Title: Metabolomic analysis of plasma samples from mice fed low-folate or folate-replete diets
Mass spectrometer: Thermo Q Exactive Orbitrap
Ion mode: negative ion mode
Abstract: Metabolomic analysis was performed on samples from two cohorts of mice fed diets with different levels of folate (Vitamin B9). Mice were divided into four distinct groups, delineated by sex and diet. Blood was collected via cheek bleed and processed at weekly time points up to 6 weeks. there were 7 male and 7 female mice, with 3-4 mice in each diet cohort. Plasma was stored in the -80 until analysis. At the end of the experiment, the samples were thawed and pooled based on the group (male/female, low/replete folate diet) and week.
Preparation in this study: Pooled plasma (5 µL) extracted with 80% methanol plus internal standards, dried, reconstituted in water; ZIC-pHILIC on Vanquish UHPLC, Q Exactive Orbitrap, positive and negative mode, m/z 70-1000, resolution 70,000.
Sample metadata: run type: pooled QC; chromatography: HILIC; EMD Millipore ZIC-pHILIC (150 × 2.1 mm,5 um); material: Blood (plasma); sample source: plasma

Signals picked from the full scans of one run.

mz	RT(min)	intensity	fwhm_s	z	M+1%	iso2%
110.073	8.93	4.5e4	22	-	-	-
198.050	8.93	4.0e4	11	-	-	-
214.951	8.93	2.8e4	30	-	-	-
436.160	8.93	2.8e4	11	-	-	-
139.077	8.93	2.6e4	17	-	-	-
200.174	8.93	2.3e4	22	-	-	-
180.067	8.93	1.8e4	17	-	-	-
192.989	8.95	8.0e4	11	-	-	-
307.114	8.95	6.5e4	8	-	-	-
328.118	8.95	6.5e4	13	-	-	-
319.107	8.95	3.9e4	11	-	-	-
411.166	8.95	2.7e4	5	-	-	-
292.073	8.95	2.7e4	8	-	-	-
78.959	8.95	2.4e4	12	-	-	-
241.072	8.95	2.1e4	9	-	-	-
194.083	8.95	1.7e4	14	-	-	-
341.151	8.97	1.2e5	12	-	-	-
387.166	8.97	8.3e4	8	-	-	-
226.049	8.97	6.2e4	13	-	-	-
162.077	8.97	5.1e4	17	-	-	-
112.052	8.97	4.5e4	15	-	-	-
83.013	8.97	4.0e4	8	-	-	-
152.996	8.97	3.7e4	11	-	-	-
136.052	8.97	3.0e4	19	-	-	-
118.081	8.97	2.6e4	18	-	-	-
141.056	8.97	2.5e4	133	-	-	-
116.080	8.97	2.4e4	32	-	-	-
304.028	8.97	2.3e4	15	-	-	-
138.056	8.97	2.1e4	6	-	-	-
283.114	8.99	1.1e5	8	-	-	-
221.801	8.99	1.0e5	42	-	-	-
127.898	8.99	9.9e4	57	-	-	-
212.066	8.99	9.1e4	13	-	-	-
343.138	8.99	8.2e4	17	-	-	-
224.066	8.99	7.5e4	12	-	-	-
152.044	8.99	7.3e4	9	-	-	-
383.101	8.99	5.5e4	12	-	-	-
462.098	8.99	4.7e4	22	-	-	-
514.060	8.99	3.9e4	9	-	-	-
299.026	8.99	2.7e4	11	-	-	-
258.009	8.99	2.7e4	9	-	-	-
242.104	8.99	2.6e4	27	-	-	-
155.071	8.99	2.4e4	8	-	-	-
189.089	8.99	2.2e4	7	-	-	-
171.002	8.99	1.9e4	13	-	-	-
223.799	9.01	1.3e5	31	-	-	-
89.044	9.01	3.2e4	9	-	-	-
223.905	9.01	2.5e4	6	-	-	-
126.056	9.01	2.3e4	143	-	-	-
353.090	9.01	2.3e4	12	-	-	-
341.089	9.01	2.0e4	5	-	-	-
382.105	9.01	1.6e4	8	-	-	-
225.796	9.03	7.4e4	46	-	-	-
99.009	9.03	4.5e4	9	-	-	-
166.041	9.03	1.9e4	8	-	-	-
212.093	9.03	1.9e4	12	-	-	-
439.150	9.05	1.2e5	13	1	19	-
268.104	9.05	5.6e4	11	-	-	-
92.048	9.05	4.0e4	9	-	-	-
105.020	9.05	3.1e4	37	-	-	-
258.048	9.05	2.8e4	19	-	-	-
235.122	9.05	2.1e4	13	-	-	-
152.072	9.05	2.1e4	26	-	-	-
304.017	9.05	2.1e4	9	-	-	-
217.020	9.05	2.1e4	9	-	-	-
154.052	9.05	2.0e4	7	-	-	-
298.040	9.05	1.8e4	8	-	-	-
442.957	9.07	6.7e4	33	-	-	-
170.083	9.07	5.7e4	95	-	-	-
262.969	9.07	3.6e4	21	-	-	-
227.116	9.07	2.3e4	12	-	-	-
167.054	9.07	2.3e4	8	-	-	-
198.078	9.07	1.6e4	8	-	-	-
280.980	9.09	1.1e5	26	-	-	-
112.986	9.09	6.8e4	17	-	-	-
242.052	9.09	6.3e4	28	-	-	-
307.085	9.09	5.9e4	15	-	-	-
244.991	9.09	4.4e4	19	-	-	-
139.985	9.09	3.8e4	17	-	-	-
234.042	9.09	3.5e4	34	-	-	-
239.093	9.09	3.4e4	52	-	-	-
184.098	9.09	2.5e4	24	-	-	-
131.072	9.09	1.7e4	8	-	-	-
239.023	9.11	9.1e4	26	-	-	-
125.025	9.11	7.6e4	31	-	-	-
248.058	9.11	7.1e4	24	-	-	-
541.071	9.11	4.6e4	17	-	-	-
342.998	9.11	4.0e4	24	-	-	-
99.009	9.11	4.0e4	5	-	-	-
203.002	9.11	3.9e4	12	-	-	-
520.934	9.11	3.9e4	32	-	-	-
571.040	9.11	3.1e4	17	-	-	-
383.066	9.11	3.1e4	15	-	-	-
86.970	9.11	3.0e4	22	-	-	-
204.057	9.11	2.8e4	15	-	-	-
215.116	9.11	2.8e4	14	-	-	-
449.055	9.11	2.6e4	15	-	-	-
223.010	9.11	2.6e4	34	-	-	-
200.174	9.11	2.5e4	8	-	-	-
185.119	9.11	2.5e4	120	-	-	-
